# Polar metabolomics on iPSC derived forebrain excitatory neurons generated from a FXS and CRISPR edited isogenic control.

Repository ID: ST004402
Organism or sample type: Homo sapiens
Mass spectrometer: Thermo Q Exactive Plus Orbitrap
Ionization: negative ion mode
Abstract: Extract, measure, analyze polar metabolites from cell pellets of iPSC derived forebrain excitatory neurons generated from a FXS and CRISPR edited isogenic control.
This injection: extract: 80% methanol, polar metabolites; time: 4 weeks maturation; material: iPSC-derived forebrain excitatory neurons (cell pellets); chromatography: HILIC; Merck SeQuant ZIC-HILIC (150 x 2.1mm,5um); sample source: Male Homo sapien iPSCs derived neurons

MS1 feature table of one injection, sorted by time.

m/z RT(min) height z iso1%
119.035 11.26 7.6e4 - -
158.054 11.26 7.5e4 - -
146.046 11.26 7.2e4 - -
252.100 11.26 6.6e4 - -
181.051 11.26 6.4e4 - -
218.104 11.26 6.3e4 - -
189.041 11.26 6.2e4 - -
207.088 11.26 5.8e4 - -
197.057 11.26 5.7e4 - -
186.067 11.26 5.4e4 - -
187.098 11.26 5.4e4 - -
238.084 11.26 5.4e4 - -
119.043 11.26 5.4e4 - -
104.034 11.26 5.3e4 - -
136.014 11.26 5.1e4 - -
178.073 11.26 4.9e4 - -
137.054 11.26 4.9e4 - -
215.057 11.26 4.8e4 - -
188.082 11.26 4.7e4 - -
266.116 11.26 4.7e4 - -
170.071 11.26 4.7e4 - -
194.056 11.26 4.7e4 - -
186.041 11.26 4.7e4 - -
214.109 11.26 4.6e4 - -
141.029 11.26 4.5e4 - -
127.014 11.26 4.3e4 - -
199.098 11.26 4.1e4 - -
257.079 11.26 4.1e4 - -
92.013 11.26 4.1e4 - -
174.030 11.26 4.0e4 - -
270.100 11.26 4.0e4 - -
204.052 11.26 3.8e4 - -
190.081 11.26 3.7e4 - -
137.071 11.26 3.7e4 - -
285.111 11.26 3.6e4 - -
216.052 11.26 3.5e4 - -
267.100 11.27 7.8e4 - -
117.020 11.29 2.1e5 - -
199.062 11.29 1.4e5 - -
211.073 11.29 1.3e5 - -
244.084 11.29 8.3e4 - -
212.057 11.29 7.8e4 - -
412.870 11.29 5.7e4 - -
141.066 11.29 5.4e4 - -
123.038 11.29 5.2e4 - -
195.067 11.29 5.2e4 - -
206.068 11.29 5.1e4 - -
239.068 11.29 4.6e4 - -
164.057 11.29 4.0e4 - -
149.071 11.29 3.9e4 - -
163.050 11.31 4.6e4 - -
135.038 11.31 4.5e4 - -
157.013 11.34 9.6e4 - -
135.970 11.34 3.8e4 - -
192.066 11.34 3.5e4 - -
91.039 11.34 3.4e4 - -
314.906 11.36 2.2e5 - -
117.020 11.36 1.5e5 - -
205.035 11.36 6.4e4 - -
412.883 11.36 6.1e4 - -
96.976 11.36 5.0e4 - -
96.964 11.36 3.6e4 - -
145.040 11.36 3.6e4 - -
292.924 11.38 1.1e5 - -
338.989 11.38 8.7e4 - -
434.865 11.41 7.8e4 - -
604.070 11.41 6.0e4 1 21
158.924 11.41 5.9e4 - -
238.898 11.41 4.1e4 - -
454.839 11.41 3.6e4 - -
129.045 11.41 3.4e4 - -
334.880 11.43 9.2e4 - -
238.910 11.43 7.1e4 - -
254.913 11.46 2.2e5 - -
354.061 11.46 1.6e5 1 8
237.089 11.46 1.2e5 - -
74.992 11.46 8.7e4 - -
135.944 11.46 5.5e4 - -
95.060 11.46 5.0e4 - -
235.074 11.46 4.2e4 - -
130.929 11.46 3.9e4 - -
134.054 11.46 3.7e4 - -
318.877 11.46 3.7e4 - -
117.019 11.48 1.8e5 - -
236.903 11.48 1.5e5 - -
116.034 11.48 6.1e4 - -
121.003 11.48 4.0e4 - -
72.992 11.48 3.7e4 - -
330.871 11.48 3.7e4 - -
84.019 11.51 6.1e4 - -
314.880 11.51 4.7e4 - -
174.030 11.51 4.7e4 - -
356.862 11.51 4.1e4 - -
127.014 11.51 3.8e4 - -
174.946 11.53 2.3e5 - -
115.014 11.53 8.8e4 - -
308.058 11.53 5.9e4 - -
141.029 11.53 5.0e4 - -
153.066 11.53 4.4e4 - -
137.071 11.53 3.9e4 - -
182.056 11.53 3.8e4 - -
165.066 11.53 3.6e4 - -
167.045 11.53 3.6e4 - -
106.048 11.53 3.5e4 - -
304.079 11.53 3.5e4 - -
96.044 11.53 3.5e4 - -
199.133 11.53 3.4e4 - -
198.917 11.55 1.2e5 - -
76.003 11.55 7.4e4 - -
176.065 11.55 4.0e4 - -
456.847 11.56 4.2e4 - -
336.888 11.58 1.4e5 - -
226.073 11.63 1.2e5 - -
182.046 11.63 1.1e5 - -
240.089 11.63 9.2e4 - -
154.965 11.63 9.0e4 - -
230.068 11.63 8.1e4 - -
238.073 11.63 6.0e4 - -
231.088 11.63 5.8e4 - -
208.062 11.63 5.1e4 - -
282.111 11.63 5.1e4 - -
141.020 11.63 5.0e4 - -
131.043 11.63 4.7e4 - -
214.109 11.63 4.6e4 - -
227.093 11.63 4.6e4 - -
252.089 11.63 4.6e4 - -
188.082 11.63 4.4e4 - -
188.046 11.63 4.4e4 - -
283.095 11.63 4.0e4 - -
188.065 11.63 4.0e4 - -
273.111 11.63 4.0e4 - -
270.111 11.63 3.9e4 - -
224.057 11.63 3.7e4 - -
265.084 11.63 3.6e4 - -
221.068 11.63 3.6e4 - -
190.081 11.63 3.6e4 - -
250.085 11.63 3.4e4 - -
117.020 11.65 1.5e5 - -
119.035 11.65 6.2e4 - -
217.084 11.65 5.7e4 - -
182.056 11.65 4.0e4 - -
122.054 11.65 3.9e4 - -
141.066 11.65 3.9e4 - -
194.056 11.65 3.7e4 - -
98.973 11.68 3.9e4 - -
216.915 11.68 3.9e4 - -
252.924 11.70 6.9e4 - -
220.899 11.70 5.9e4 - -
117.018 11.72 1.7e5 - -
200.173 11.72 3.5e4 - -
422.088 11.73 3.8e4 1 14
176.941 11.77 4.2e4 - -
152.001 11.80 5.9e4 - -
117.074 11.84 4.1e4 - -
123.038 11.84 4.1e4 - -
168.041 11.84 4.0e4 - -
232.893 11.87 3.5e4 - -
119.035 11.94 4.9e4 - -
92.032 11.94 4.4e4 - -
72.992 11.94 4.2e4 - -
164.057 11.94 4.0e4 - -
103.998 11.94 3.6e4 - -
136.014 11.94 3.5e4 - -
217.084 11.97 4.5e4 - -
187.081 11.97 4.2e4 - -
214.109 11.97 3.6e4 - -
74.992 12.01 7.8e4 - -
139.006 12.01 4.9e4 - -
231.014 12.01 4.2e4 - -
115.050 12.01 3.8e4 - -
117.054 12.01 3.7e4 - -
140.071 12.01 3.7e4 - -
158.126 12.01 3.5e4 - -
117.019 12.04 1.1e5 - -
579.028 12.07 2.3e5 1 18
186.067 12.09 4.9e4 - -
221.104 12.09 4.0e4 - -
122.054 12.11 3.5e4 - -
386.034 12.14 1.4e5 1 11
84.019 12.14 7.1e4 - -
109.003 12.14 4.1e4 - -
211.097 12.14 4.0e4 - -
170.072 12.14 3.6e4 - -
149.082 12.14 3.5e4 - -
131.043 12.14 3.4e4 - -
117.020 12.16 1.5e5 - -
92.032 12.16 3.8e4 - -
176.065 12.16 3.7e4 - -
215.068 12.16 3.7e4 - -
155.045 12.16 3.5e4 - -
126.055 12.18 4.4e4 - -
181.051 12.18 3.5e4 - -
137.054 12.21 4.2e4 - -
130.929 12.21 3.9e4 - -
254.875 12.23 4.7e4 - -
265.148 12.23 4.3e4 - -
260.892 12.28 5.2e4 - -
234.913 12.33 6.7e4 - -
94.037 12.33 4.3e4 - -
103.998 12.33 3.8e4 - -
